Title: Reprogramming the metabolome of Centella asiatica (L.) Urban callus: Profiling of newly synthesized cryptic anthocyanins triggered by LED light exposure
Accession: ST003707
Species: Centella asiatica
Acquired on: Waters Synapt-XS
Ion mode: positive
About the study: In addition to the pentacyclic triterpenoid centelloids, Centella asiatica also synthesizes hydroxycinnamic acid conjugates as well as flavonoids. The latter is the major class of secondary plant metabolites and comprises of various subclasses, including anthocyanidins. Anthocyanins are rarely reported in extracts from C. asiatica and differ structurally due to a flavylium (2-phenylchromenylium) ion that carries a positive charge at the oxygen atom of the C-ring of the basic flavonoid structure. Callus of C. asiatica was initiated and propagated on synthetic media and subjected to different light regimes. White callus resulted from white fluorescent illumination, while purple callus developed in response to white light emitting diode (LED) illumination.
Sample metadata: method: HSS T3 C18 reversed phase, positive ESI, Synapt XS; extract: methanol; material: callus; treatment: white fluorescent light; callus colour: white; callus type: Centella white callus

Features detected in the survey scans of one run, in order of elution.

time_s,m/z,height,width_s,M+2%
662,280.119,2.8e2,2,-
663,601.342,6.9e2,3,-
663,327.247,3.6e2,3,-
663,610.363,6.4e2,3,-
663,224.147,2.7e2,4,-
663,575.325,5.0e2,3,16
663,171.166,3.2e2,2,-
663,689.422,2.4e2,2,-
664,345.259,4.4e2,2,-
664,616.325,3.6e2,3,-
664,668.429,3.2e2,4,-
664,481.159,5.6e2,2,-
665,535.162,2.2e2,4,-
666,419.206,3.9e2,2,-
666,865.395,3.6e2,3,-
666,354.319,3.2e2,3,-
666,280.125,2.5e2,4,-
666,200.008,2.4e2,7,-
667,466.286,3.9e2,2,-
667,224.153,2.5e2,1,-
667,187.145,3.3e2,7,-
667,865.414,3.0e2,4,-
667,540.158,3.5e2,2,-
667,358.207,2.2e2,3,-
668,419.198,3.4e2,2,-
668,835.368,3.3e2,1,-
668,419.213,4.8e2,4,-
668,249.133,2.8e2,3,-
669,1061.513,3.2e2,5,-
669,280.123,2.6e2,2,-
670,1061.477,2.8e2,5,-
670,1062.510,2.5e2,5,-
671,1061.533,2.6e2,3,-
671,1061.502,3.6e2,1,-
673,280.122,3.4e2,3,-
673,596.386,4.0e2,3,-
673,579.357,3.3e2,3,-
674,561.346,3.4e2,3,-
674,187.144,3.3e2,12,-
674,601.344,6.2e2,3,-
674,461.824,2.4e2,2,-
674,354.319,3.3e2,7,-
675,482.282,3.3e2,2,-
675,460.300,3.4e2,2,-
675,667.422,3.2e2,4,-
675,1061.514,2.5e2,3,-
675,1061.498,3.3e2,3,-
675,174.145,3.0e2,7,-
676,1061.530,2.7e2,3,-
676,229.167,2.6e2,2,-
677,585.344,2.7e2,3,-
677,354.315,3.2e2,1,-
678,545.341,2.8e2,2,-
678,171.166,3.7e2,32,-
679,219.197,6.8e2,3,-
679,342.141,4.6e2,3,-
680,354.323,3.2e2,3,-
680,637.285,2.4e2,2,-
681,339.164,2.3e2,2,-
681,599.328,3.9e2,2,-
682,224.151,3.2e2,17,-
682,585.361,2.2e2,2,-
683,585.341,2.7e2,3,-
683,446.318,4.4e2,3,-
683,545.349,3.9e2,4,-
683,468.301,3.6e2,3,-
684,893.383,2.2e2,3,-
685,893.402,2.7e2,3,26
685,423.206,2.4e2,2,-
685,418.252,2.3e2,3,-
686,354.319,3.9e2,16,-
687,199.198,2.5e2,4,-
687,615.338,2.2e2,2,-
688,615.307,2.2e2,2,-
688,615.320,3.0e2,3,-
689,585.353,3.5e2,3,-
689,1006.567,4.2e2,4,-
689,585.345,2.6e2,4,-
689,1006.524,2.4e2,2,-
689,492.803,2.4e2,1,-
689,359.269,2.2e2,9,-
689,545.350,5.9e2,2,-
689,174.146,2.4e2,13,-
689,984.573,2.8e2,5,-
689,1006.611,2.5e2,2,-
690,1007.575,2.7e2,5,-
691,194.136,2.8e2,5,-
691,187.141,2.3e2,2,-
692,359.271,2.3e2,5,-
693,224.149,2.7e2,14,-
694,843.499,4.1e2,3,-
694,194.139,2.2e2,2,-
695,843.485,6.6e2,3,17
695,821.493,3.9e2,3,-
695,844.480,3.4e2,4,-
695,821.523,2.2e2,3,-
696,280.124,3.1e2,27,-
696,601.351,3.0e2,3,-
698,171.168,2.7e2,2,-
698,325.138,2.8e2,2,-
699,453.378,2.4e2,2,-
699,343.152,4.3e2,2,-
700,219.195,2.8e2,2,-
700,645.286,2.6e2,3,-
700,219.199,2.5e2,3,-
700,165.128,2.2e2,2,-
701,245.217,2.2e2,2,-
701,266.199,3.2e2,2,-
701,248.194,2.4e2,4,-
702,359.276,2.5e2,2,-
703,583.326,3.1e2,3,-
703,464.297,2.6e2,2,-
703,290.113,5.4e2,1,-
703,231.073,2.6e2,1,-
703,849.425,2.2e2,3,-
704,479.151,4.4e2,2,-
704,385.228,3.1e2,2,-
704,497.160,2.7e2,2,-
704,442.204,2.6e2,2,-
704,367.212,2.2e2,2,-
704,385.221,2.2e2,2,-
705,615.264,2.6e2,2,-
705,194.138,2.6e2,1,-
706,165.130,2.4e2,8,-
707,667.434,2.3e2,6,-
707,359.271,2.4e2,5,-
708,359.277,2.2e2,2,-
708,280.127,3.3e2,3,-
708,199.199,2.3e2,7,-
708,280.122,3.0e2,2,-
710,229.165,2.2e2,4,-
710,354.326,2.8e2,2,-
711,280.120,2.5e2,3,-
711,199.204,2.4e2,3,-
713,187.144,3.4e2,9,-
713,174.145,2.9e2,2,-
713,354.319,4.2e2,28,-
714,229.160,2.2e2,2,-
714,364.301,2.2e2,1,-
716,359.276,2.8e2,12,-
716,225.151,2.3e2,2,-
716,199.199,2.2e2,10,-
717,224.147,3.0e2,4,-
717,194.135,2.2e2,3,-
720,224.152,2.8e2,9,-
721,246.175,4.8e2,4,-
721,187.146,3.0e2,4,-
721,171.166,3.8e2,43,-
721,194.137,2.3e2,11,-
722,224.147,3.0e2,1,-
722,354.316,3.3e2,2,-
722,280.126,3.4e2,4,-
723,229.164,2.4e2,3,-
723,224.151,3.0e2,3,-
723,248.192,2.3e2,5,-
724,542.328,2.2e2,3,-
724,354.323,3.1e2,4,-
725,359.277,3.0e2,6,-
726,248.191,2.2e2,3,-
727,224.147,2.6e2,2,-
727,187.144,3.0e2,6,-
727,354.310,2.6e2,1,-
727,511.215,3.1e2,3,-
727,511.234,2.6e2,3,-
728,506.276,3.7e2,2,-
728,229.168,2.4e2,2,-
731,199.199,2.2e2,7,-
731,354.315,3.9e2,2,-
731,224.152,3.2e2,6,-
731,471.321,2.3e2,3,-
732,187.146,3.4e2,8,-
732,224.148,2.9e2,2,-
733,242.308,6.6e2,3,-
734,194.138,2.2e2,12,-
734,354.319,3.7e2,8,-
734,229.162,3.2e2,18,-
734,280.123,3.0e2,11,-
734,359.271,2.6e2,2,-
735,194.135,2.5e2,2,-
737,224.150,3.2e2,7,-
737,354.320,3.7e2,2,-
737,174.145,3.2e2,14,-
737,165.127,2.5e2,1,-
738,248.195,2.3e2,3,-
738,599.311,2.4e2,3,-
738,599.332,3.2e2,2,-
739,354.316,3.6e2,2,-
739,818.467,2.7e2,2,-
739,280.127,2.5e2,3,-
739,334.323,2.3e2,2,-
739,823.436,2.3e2,3,-
739,334.331,2.4e2,2,-
739,359.271,2.5e2,6,-
740,171.167,4.5e2,11,-
741,354.318,4.2e2,11,-
741,219.197,3.0e2,5,-
741,428.309,2.2e2,2,-
741,318.310,6.8e2,3,-
742,248.190,2.3e2,5,-
742,224.153,3.2e2,3,-
